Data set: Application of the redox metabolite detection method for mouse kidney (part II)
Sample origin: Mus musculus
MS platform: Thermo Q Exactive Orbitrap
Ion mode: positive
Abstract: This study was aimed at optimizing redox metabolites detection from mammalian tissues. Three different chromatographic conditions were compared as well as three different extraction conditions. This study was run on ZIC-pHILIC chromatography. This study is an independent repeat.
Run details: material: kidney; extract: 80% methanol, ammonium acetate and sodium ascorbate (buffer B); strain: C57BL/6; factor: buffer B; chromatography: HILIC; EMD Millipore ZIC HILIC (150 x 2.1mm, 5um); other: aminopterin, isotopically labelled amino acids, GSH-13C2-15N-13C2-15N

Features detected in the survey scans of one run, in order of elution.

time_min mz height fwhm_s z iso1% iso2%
0.16 796.737 5.0e4 94 - - -
0.19 388.342 4.0e4 22 - - -
0.24 259.238 4.5e4 9 - - -
0.26 186.185 4.4e4 31 - - -
0.26 256.175 4.2e4 91 - - -
0.26 518.432 3.7e4 16 - - -
0.31 173.154 5.0e4 90 - - -
0.31 257.153 4.5e4 90 - - -
0.36 149.013 2.1e5 99 - - -
0.36 344.892 5.4e4 88 - - -
0.36 306.300 5.0e4 96 - - -
0.36 424.363 4.9e4 84 - - -
0.36 229.235 4.0e4 84 - - -
0.36 309.227 3.8e4 31 - - -
0.39 847.757 4.7e4 19 - - -
0.41 85.076 2.5e5 6 - - -
0.41 324.217 4.8e4 76 - - -
0.41 99.055 4.3e4 22 - - -
0.41 927.819 4.2e4 28 - - -
0.44 864.799 4.7e4 87 - - -
0.44 137.046 3.7e4 34 - - -
0.51 201.160 4.8e4 25 - - -
0.51 808.738 4.1e4 33 - - -
0.51 111.117 3.9e4 54 - - -
0.51 230.175 3.8e4 73 - - -
0.54 229.086 4.1e4 37 - - -
0.54 342.170 4.0e4 21 - - -
0.56 203.143 3.7e4 79 - - -
0.59 332.005 4.3e4 73 - - -
0.59 214.253 3.8e4 21 - - -
0.59 122.060 3.7e4 12 - - -
0.61 74.114 1.3e5 24 - - -
0.61 518.432 4.3e4 45 - - -
0.61 332.999 4.3e4 54 - - -
0.61 825.772 4.1e4 37 - - -
0.64 444.309 3.9e4 55 - - -
0.66 341.397 4.2e4 30 - - -
0.71 612.182 4.0e4 34 - - -
0.74 794.722 4.3e4 88 - - -
0.74 338.884 3.8e4 57 - - -
0.76 376.060 5.4e4 69 - - -
0.76 478.389 5.1e4 16 - - -
0.76 290.884 4.3e4 55 - - -
0.79 492.454 5.4e4 93 - - -
0.79 380.337 4.3e4 66 - - -
0.79 405.300 4.0e4 42 - - -
0.79 853.803 3.7e4 10 - - -
0.81 166.107 4.1e4 84 - - -
0.81 162.929 4.0e4 75 - - -
0.84 251.047 4.0e4 73 - - -
0.86 170.118 4.4e4 60 - - -
1.01 364.136 5.9e4 96 - - -
1.04 137.046 3.9e4 15 - - -
1.06 399.251 3.4e5 23 1 21 -
1.09 209.165 4.5e4 56 - - -
1.11 628.551 4.3e4 33 - - -
1.11 130.050 3.9e4 82 - - -
1.11 250.086 3.7e4 87 - - -
1.14 157.170 5.6e4 84 - - -
1.14 183.102 4.2e4 93 - - -
1.16 74.094 1.3e5 12 - - -
1.19 215.164 3.8e4 51 - - -
1.19 223.096 3.8e4 42 - - -
1.21 107.070 3.7e4 55 - - -
1.24 259.238 4.9e4 61 - - -
1.24 284.331 4.0e4 49 - - -
1.24 194.154 3.9e4 63 - - -
1.41 400.887 4.0e4 41 - - -
1.46 74.098 2.3e5 27 - - -
1.49 261.121 4.1e4 61 - - -
1.51 146.165 4.9e4 84 - - -
1.51 327.078 4.7e4 63 - - -
1.51 432.238 4.4e4 67 - - -
1.54 74.114 7.0e4 19 - - -
1.54 128.071 3.8e4 34 - - -
1.56 284.331 4.4e4 12 - - -
1.56 478.389 3.8e4 34 - - -
1.56 234.149 3.7e4 7 - - -
1.61 235.913 7.2e4 52 - - -
1.61 172.097 4.6e4 94 - - -
1.61 342.170 3.9e4 50 - - -
1.61 156.102 3.8e4 6 - - -
1.64 145.985 5.3e4 88 - - -
1.64 664.462 3.7e4 27 - - -
1.66 74.100 8.7e4 16 - - -
1.66 212.164 5.5e4 37 - - -
1.66 105.954 4.9e4 88 - - -
1.74 601.520 4.3e5 9 - - -
1.74 862.556 3.2e5 9 - - -
1.74 551.503 3.2e5 7 - - -
1.74 387.289 3.0e5 4 - - -
1.74 866.590 3.0e5 13 - - -
1.74 361.273 2.9e5 6 - - -
1.74 90.282 2.8e5 10 - - -
1.74 771.515 2.4e5 6 - - -
1.74 867.517 2.3e5 6 - - -
1.74 778.511 2.0e5 6 - - -
1.76 237.196 5.6e5 78 - - -
1.76 625.519 4.9e5 9 1 63 -
1.76 902.395 4.9e5 9 - - -
1.76 860.540 4.5e5 6 1 57 -
1.76 636.555 4.4e5 12 - - -
1.76 859.532 4.1e5 7 - - -
1.76 885.367 4.0e5 7 - - -
1.76 880.586 3.5e5 13 - - -
1.76 760.513 3.1e5 9 - - -
1.76 634.540 2.7e5 9 - - -
1.76 883.533 2.6e5 6 - - -
1.76 537.507 2.3e5 10 - - -
1.76 930.424 2.3e5 6 - - -
1.76 90.280 2.2e5 7 - - -
1.76 909.546 2.2e5 6 - - -
1.76 858.526 2.0e5 6 - - -
1.76 832.516 1.5e5 6 - - -
1.79 576.465 5.1e5 10 1 33 -
1.79 610.540 4.6e5 10 1 48 -
1.79 538.520 3.8e5 15 - - -
1.79 608.524 3.4e5 6 - - -
1.79 798.528 3.0e5 9 - - -
1.79 85.170 1.6e5 13 - - -
1.79 92.956 1.5e5 7 - - -
1.79 85.169 1.4e5 16 - - -
1.81 610.184 5.2e5 15 1 52 58
1.81 754.537 5.1e5 15 - - -
1.81 860.614 4.1e5 16 - - -
1.81 865.592 4.1e5 6 - - -
1.81 822.562 3.5e5 15 - - -
1.81 858.597 3.4e5 17 - - -
1.81 82.278 2.3e5 13 - - -
1.81 85.393 2.0e5 20 - - -
1.81 198.146 1.9e5 15 - - -
1.81 538.164 1.4e5 16 - - -
1.81 85.173 1.3e5 12 - - -
1.81 87.836 1.1e5 7 - - -
1.84 89.840 5.3e5 16 - - -
1.84 90.065 4.8e5 13 - - -
1.84 88.286 4.5e5 15 - - -
1.84 684.202 4.3e5 15 - - -
1.84 87.287 3.8e5 13 - - -
1.84 90.956 3.7e5 13 - - -
1.84 743.577 3.3e5 25 - - -
1.84 90.954 3.3e5 19 - - -
1.84 871.553 3.2e5 16 1 63 -
1.84 89.954 3.2e5 15 - - -
1.84 87.173 3.1e5 15 - - -
1.84 87.286 3.1e5 22 - - -
1.84 722.512 2.9e5 13 1 71 -
1.84 92.843 2.7e5 20 - - -
1.84 92.285 2.3e5 15 - - -
1.84 92.283 2.3e5 15 - - -
1.84 90.730 2.2e5 13 - - -
1.84 81.393 2.1e5 17 - - -
1.84 201.641 2.1e5 13 - - -
1.84 84.946 2.0e5 15 - - -
1.84 700.526 1.9e5 16 - - -
1.84 852.552 1.9e5 13 - - -
1.84 89.952 1.8e5 12 - - -
1.84 82.280 1.7e5 13 - - -
1.84 824.614 1.7e5 16 - - -
1.84 84.945 1.7e5 10 - - -
1.84 211.180 1.5e5 54 - - -
1.84 92.395 1.5e5 10 - - -
1.84 92.396 1.4e5 10 - - -
1.86 804.591 4.1e5 10 - - -
1.86 862.627 3.3e5 19 - - -
1.86 92.844 3.0e5 19 - - -
1.86 91.066 2.3e5 17 - - -
1.86 762.539 2.3e5 16 - - -
1.86 86.726 2.2e5 16 - - -
1.86 87.841 2.1e5 13 - - -
1.86 686.201 2.0e5 12 - - -
1.86 240.142 1.3e5 12 - - -
1.88 822.596 5.7e5 17 1 59 -
1.88 92.731 4.1e5 19 - - -
1.88 753.562 3.3e5 20 1 68 -
1.88 537.166 3.1e5 22 - - -
1.88 755.541 2.7e5 15 - - -
1.88 852.537 2.4e5 10 - - -
1.88 722.594 2.3e5 17 - - -
1.88 92.509 2.3e5 15 - - -
1.88 84.949 2.2e5 13 - - -
1.88 84.950 2.1e5 17 - - -
1.88 91.067 2.1e5 16 - - -
1.88 81.394 2.1e5 19 - - -
1.88 92.507 2.1e5 13 - - -
1.88 92.620 1.6e5 9 - - -
1.88 100.076 1.4e5 12 - - -
1.91 824.578 5.2e5 17 1 72 -
1.91 774.599 5.0e5 22 1 51 -
1.91 87.398 5.0e5 29 - - -
1.91 81.730 4.9e5 29 - - -
1.91 92.733 4.7e5 19 - - -
1.91 84.507 4.2e5 17 - - -
1.91 81.728 4.2e5 22 - - -
1.91 84.619 4.2e5 19 - - -
1.91 902.537 3.9e5 7 - - -
1.91 748.582 3.8e5 26 - - -
1.91 87.511 3.7e5 29 - - -
1.91 714.505 3.6e5 19 - - -
1.91 718.538 3.3e5 22 - - -
1.91 87.174 3.3e5 17 - - -
1.91 87.510 3.2e5 23 - - -
1.91 90.178 3.1e5 22 - - -
1.91 806.669 3.1e5 12 - - -
1.91 90.176 2.9e5 20 - - -
1.91 88.288 2.7e5 22 - - -
1.91 685.203 2.7e5 23 - - -
1.91 219.174 2.2e5 15 - - -
1.91 87.840 2.1e5 17 - - -
1.91 85.394 2.1e5 19 - - -
1.91 85.398 1.9e5 16 - - -
1.91 84.060 1.8e5 10 - - -
1.91 85.174 1.5e5 13 - - -
1.91 81.840 1.3e5 9 - - -
1.91 92.956 1.2e5 10 - - -
1.93 870.548 5.4e5 13 - - -
1.93 765.618 4.6e5 28 - - -
1.93 692.559 3.8e5 13 - - -
1.93 846.548 2.4e5 15 - - -
1.93 86.728 2.0e5 19 - - -
1.93 84.061 1.9e5 12 - - -
1.93 85.397 1.9e5 13 - - -
1.93 84.731 1.6e5 13 - - -
1.96 650.438 4.4e5 13 - - -
1.96 779.542 3.4e5 16 - - -
1.96 332.207 3.3e5 13 - - -
1.96 78.285 3.2e5 25 - - -
1.96 797.623 2.3e5 16 - - -
1.96 729.590 2.0e5 13 - - -
1.96 178.123 1.7e5 9 - - -
1.96 84.732 1.6e5 13 - - -
1.96 78.061 1.4e5 12 - - -
1.98 689.559 5.0e5 31 - - -
1.98 78.286 3.9e5 26 - - -
1.98 676.418 3.7e5 7 - - -
1.98 546.282 2.9e5 12 - - -
1.98 662.439 2.8e5 12 - - -
1.98 799.667 2.8e5 15 - - -
1.98 648.423 1.8e5 6 - - -
1.98 339.264 1.7e5 9 - - -
2.00 90.066 4.3e5 13 - - -
2.00 596.334 3.3e5 12 - - -
2.00 361.273 3.3e5 13 - - -
2.00 572.334 3.3e5 12 - - -
2.00 594.377 3.2e5 10 - - -
2.00 246.152 2.8e5 7 - - -
2.00 77.950 2.7e5 19 - - -
2.00 77.949 2.5e5 19 - - -
2.00 800.613 2.1e5 16 - - -
2.00 159.149 1.7e5 16 - - -
2.00 87.623 1.5e5 12 - - -
2.00 81.841 1.4e5 7 - - -
2.03 636.387 5.5e5 15 - - -
2.03 530.287 4.8e5 13 - - -
2.03 608.392 4.5e5 18 - - -
2.03 472.342 4.0e5 13 - - -
2.03 290.142 3.6e5 9 - - -
2.03 462.146 3.4e5 10 - - -
2.03 621.303 3.2e5 10 - - -
2.03 580.433 2.6e5 10 - - -
2.03 725.558 2.2e5 16 - - -
2.03 303.231 1.9e5 9 - - -
2.03 313.143 1.8e5 9 - - -
2.03 345.275 1.8e5 9 - - -
2.03 353.121 1.8e5 7 - - -
2.05 622.407 5.0e5 19 1 44 -
2.05 438.298 4.5e5 18 - - -
2.05 208.191 3.4e5 7 - - -
2.05 258.116 2.8e5 10 - - -
2.05 466.329 2.4e5 15 - - -
2.05 456.405 2.4e5 13 - - -
2.05 480.405 2.3e5 12 - - -
2.05 303.173 2.1e5 6 - - -
2.08 158.154 5.2e5 21 - - -
2.08 496.302 4.7e5 18 - - -
2.08 550.387 4.4e5 10 - - -
2.08 446.327 3.9e5 19 - - -
2.08 115.112 3.5e5 7 - - -
2.08 183.078 2.2e5 9 - - -
2.08 379.238 2.1e5 7 - - -
2.08 369.351 1.9e5 9 - - -
2.10 542.323 5.1e5 19 - - -
2.10 480.345 4.6e5 15 - - -
2.10 816.699 2.9e5 7 - - -
2.10 592.397 2.3e5 18 - - -
2.10 228.159 2.2e5 6 - - -
2.13 422.326 5.0e5 13 - - -
2.13 198.040 4.3e5 7 - - -
2.13 510.392 3.4e5 16 - - -
2.13 388.226 3.1e5 7 - - -
2.13 177.148 2.0e5 10 - - -
2.13 139.112 1.7e5 12 - - -
2.15 478.328 5.8e5 10 - - -
2.15 613.351 4.9e5 12 - - -
2.15 264.180 4.1e5 6 - - -
2.15 238.134 3.1e5 9 - - -
2.18 189.046 5.4e5 6 - - -
2.18 547.358 4.0e5 21 - - -
2.18 129.070 3.4e5 13 - - -
2.20 252.078 4.5e5 15 - - -
2.20 152.026 3.4e5 10 - - -
2.20 414.131 3.3e5 7 - - -
2.22 786.659 5.8e5 32 - - -
2.22 151.031 5.2e5 13 - - -
2.22 519.325 4.5e5 16 - - -
2.22 239.998 4.3e5 10 - - -
2.22 116.062 4.3e5 13 - - -
2.22 165.010 4.2e5 10 - - -
2.22 128.062 4.1e5 10 - - -
2.22 237.092 4.0e5 7 - - -
2.22 371.327 3.5e5 13 - - -
2.22 165.047 3.5e5 13 - - -
2.22 748.614 3.0e5 12 - - -
2.22 166.042 2.7e5 12 - - -
2.22 743.539 1.9e5 18 - - -
2.25 759.634 5.1e5 47 - - -
2.25 163.031 4.5e5 18 - - -
2.25 468.309 4.2e5 16 - - -
2.25 442.353 3.9e5 16 - - -
2.25 440.337 3.6e5 10 - - -
2.25 240.196 3.5e5 13 - - -
2.25 146.118 3.4e5 10 - - -
2.27 226.180 5.4e5 7 - - -
2.27 432.280 4.4e5 6 - - -
2.27 91.769 2.1e5 16 - - -
2.30 414.321 4.4e5 9 - - -
2.30 388.254 4.2e5 10 - - -
2.30 180.102 3.7e5 15 - - -
2.30 136.022 3.1e5 10 - - -
2.30 742.573 2.3e5 9 - - -
2.30 254.087 2.1e5 12 - - -
2.30 206.073 2.0e5 7 - - -
2.32 225.081 4.4e5 12 - - -
2.32 300.289 4.2e5 22 - - -
2.32 193.143 2.7e5 22 - - -
2.35 388.306 4.1e5 12 - - -
2.35 760.641 2.4e5 28 - - -
2.35 192.138 2.1e5 30 - - -
2.35 447.347 2.0e5 28 - - -
2.35 132.102 1.7e5 15 - - -
2.37 304.248 4.5e5 10 - - -
2.37 245.185 4.5e5 10 - - -
2.37 162.076 4.3e5 7 - - -
2.37 117.091 2.9e5 15 - - -
2.37 164.074 2.7e5 6 - - -
2.37 89.060 2.6e5 9 - - -
2.37 342.264 2.5e5 9 - - -
2.37 399.250 2.5e5 13 - - -
2.37 203.139 2.4e5 12 - - -
2.37 534.296 2.2e5 6 - - -
2.37 223.169 2.2e5 6 - - -
2.37 130.050 2.2e5 6 - - -
2.37 369.428 2.0e5 206 - - -
2.37 156.138 2.0e5 6 - - -
2.37 403.233 1.7e5 18 - - -
2.37 73.065 1.7e5 12 - - -
2.37 395.400 1.7e5 10 - - -
2.37 144.138 1.1e5 16 - - -
2.40 241.179 4.3e5 7 - - -
2.40 263.123 4.1e5 7 - - -
2.40 462.291 3.3e5 7 - - -
2.40 198.040 3.1e5 7 - - -
2.40 238.199 2.6e5 10 - - -
2.40 216.069 2.3e5 6 - - -
2.40 113.107 2.1e5 31 - - -
2.40 815.634 1.6e5 10 - - -
2.40 136.062 1.5e5 15 - - -
2.42 384.274 4.0e5 10 - - -
2.42 386.290 3.9e5 12 - - -
2.42 283.175 3.0e5 6 - - -
2.42 315.264 3.0e5 6 - - -
2.42 448.364 2.0e5 157 - - -
2.42 251.185 1.8e5 7 - - -
2.42 374.063 1.2e5 12 - - -
2.42 184.061 1.1e5 9 - - -
2.45 174.112 5.8e5 6 - - -
2.45 360.274 5.5e5 7 - - -
2.45 314.232 4.5e5 9 - - -
2.45 463.165 4.4e5 4 - - -
2.45 788.671 3.8e5 32 - - -
2.45 302.232 3.1e5 6 - - -
2.45 188.128 3.1e5 7 - - -
2.45 236.077 3.0e5 10 - - -
2.45 402.149 2.7e5 7 - - -
2.45 208.097 2.7e5 9 - - -
2.45 275.106 2.7e5 6 - - -
2.45 225.049 2.0e5 13 - - -
2.45 318.227 1.8e5 6 - - -
2.45 274.092 1.7e5 9 - - -
2.45 248.113 1.4e5 6 - - -
2.47 438.092 3.3e5 9 - - -
2.47 181.079 2.9e5 15 - - -
2.47 221.066 2.9e5 9 - - -
2.47 220.082 2.5e5 12 - - -
2.47 196.097 2.3e5 9 - - -
2.47 143.034 1.8e5 7 - - -
2.47 356.109 1.6e5 6 - - -
2.49 287.233 4.6e5 7 - - -
2.49 330.212 3.8e5 6 - - -
2.49 416.147 3.8e5 9 - - -
